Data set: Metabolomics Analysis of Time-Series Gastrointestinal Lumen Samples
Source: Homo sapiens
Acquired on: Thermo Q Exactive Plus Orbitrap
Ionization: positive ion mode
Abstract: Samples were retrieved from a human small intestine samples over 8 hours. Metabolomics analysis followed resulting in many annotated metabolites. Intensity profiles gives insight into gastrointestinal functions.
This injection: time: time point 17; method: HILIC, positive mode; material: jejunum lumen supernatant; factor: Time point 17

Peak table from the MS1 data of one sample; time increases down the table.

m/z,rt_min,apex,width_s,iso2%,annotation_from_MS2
135.0959,8.20,2.7e7,2,-,
133.0804,8.20,6.6e6,3,-,
93.0740,8.21,7.1e6,3,-,
90.0552,8.21,4.0e6,3,-,
366.2145,8.21,2.9e6,5,-,
94.0803,8.22,9.4e6,2,-,
93.0741,8.22,7.6e6,3,-,
74.0965,8.23,4.3e7,2,-,
314.1719,8.23,1.4e7,5,2,C14H24N3O5+
269.1616,8.27,5.0e6,4,1,
247.1296,8.28,4.2e6,3,-,C10H19N2O5+
74.0966,8.30,4.0e7,4,-,
266.1606,8.33,2.8e6,3,-,C11H24NO6+
129.0661,8.34,6.5e6,1,-,C5H9N2O2+
74.0966,8.35,3.6e7,2,-,
129.0662,8.36,8.6e6,2,-,C5H9N2O2+
88.0759,8.36,2.7e6,16,-,
113.1076,8.37,4.3e6,4,-,C6H13N2+
139.1233,8.37,3.2e6,26,-,
406.1330,8.37,9.1e6,4,3,Gal.beta.1-4GlcNAc; C14H25NO11 [M+Na]+
217.1188,8.37,3.3e6,3,-,C9H17N2O4+
120.0658,8.39,7.4e6,3,-,C4H10NO3+
112.0872,8.39,4.4e6,5,-,C5H9N3 [M+H]+
269.1616,8.40,5.0e6,4,-,
486.2571,8.40,3.8e6,3,-,C21H36N5O8+
508.2392,8.40,3.1e6,3,-,C21H35N5NaO8+
125.0972,8.40,2.9e6,2,-,
247.1296,8.42,3.6e6,3,-,Val-Glu; C10H18N2O5 [M+H]+
74.0966,8.44,3.5e7,3,-,
113.1076,8.49,4.3e6,16,-,C6H13N2+
406.1330,8.54,3.4e6,4,3,Gal.beta.1-4GlcNAc; C14H25NO11 [M+Na]+
74.0966,8.59,3.0e7,2,-,
365.1064,8.67,4.4e6,2,3,
166.0537,8.67,2.6e6,2,5,Methionine sulfoxide; C5H11NO3S [M+H]+
74.0966,8.68,2.7e7,2,-,
111.0919,8.69,2.8e6,4,-,
130.0502,8.70,4.9e6,1,-,
104.1072,8.70,3.6e6,2,-,C5H14NO+
258.1108,8.71,3.8e8,4,1,
515.2141,8.71,2.9e7,2,4,C16H41N2O12P2+
537.1962,8.71,1.3e7,3,4,C16H40N2NaO12P2+
64.5262,8.71,4.1e6,3,-,
104.1072,8.71,4.1e6,3,-,C5H14NO+
74.0966,8.72,2.9e7,4,-,
147.0768,8.72,1.4e7,6,-,
130.0502,8.72,6.4e6,5,-,
280.0928,8.73,1.9e7,7,2,C8H20NO6P [M+Na]+
152.1082,8.73,1.1e7,3,-,
135.0815,8.74,4.1e6,5,-,
203.1031,8.74,5.4e6,4,-,C8H15N2O4+
111.0919,8.78,3.0e6,9,-,
74.0966,8.78,2.9e7,3,-,
158.0274,8.78,6.0e6,3,-,
244.1299,8.78,4.7e6,4,-,C10H18N3O4+
113.1076,8.78,3.6e6,4,-,C6H13N2+
109.0690,8.79,4.8e6,3,-,
106.0501,8.79,4.4e6,3,-,
255.1459,8.80,3.9e6,4,-,C11H19N4O3+
74.0966,8.81,2.6e7,2,-,
357.2505,8.81,5.9e6,3,2,
158.0274,8.82,6.9e6,5,-,
113.1076,8.83,3.6e6,3,-,C6H13N2+
155.0431,8.87,4.0e6,4,-,
148.0608,8.88,7.7e7,2,1,glutamic acid; C5H9NO4 [M+H]+
74.0966,8.88,2.8e7,5,-,
151.0796,8.88,2.2e7,2,1,
133.0611,8.88,6.3e6,4,-,
406.1329,8.88,4.0e6,3,4,
133.0689,8.88,3.0e6,2,6,
153.0922,8.89,1.1e7,3,-,
361.1991,8.89,4.9e6,4,-,
260.1976,8.89,3.5e6,3,-,
218.1141,8.90,1.5e7,3,1,C8H16N3O4+
130.0502,8.90,1.4e7,3,-,
84.0446,8.90,9.6e6,3,-,
170.0428,8.90,3.7e6,3,-,
102.0552,8.90,3.3e6,2,-,
111.0919,8.90,2.7e6,13,-,
158.0274,8.91,7.1e6,13,-,
219.0981,8.92,3.8e6,2,-,
201.0875,8.92,3.0e6,4,-,
198.0855,8.94,2.9e6,2,-,
260.1249,8.94,2.7e6,4,-,C10H18N3O5+
113.1076,8.95,3.7e6,16,-,C6H13N2+
74.0966,8.96,2.6e7,6,-,
365.1063,8.97,2.2e7,20,3,
230.1142,8.97,8.5e6,2,-,
345.1777,8.97,3.8e6,3,-,C14H25N4O6+
176.1034,8.98,1.3e7,4,-,Citrulline; C6H13N3O3 [M+H]+
159.0769,8.98,5.7e6,2,-,
331.1621,8.98,4.6e6,3,-,
216.0637,8.99,1.4e7,3,1,
490.1778,8.99,1.2e7,5,5,
148.0608,8.99,8.9e6,3,-,
558.1809,8.99,3.0e6,3,-,
85.0286,9.00,5.7e7,3,-,
145.0499,9.00,2.7e7,3,-,
91.0392,9.02,8.6e6,5,-,C3H7O3+
74.0966,9.03,2.0e7,3,-,
397.2204,9.03,4.3e6,4,-,
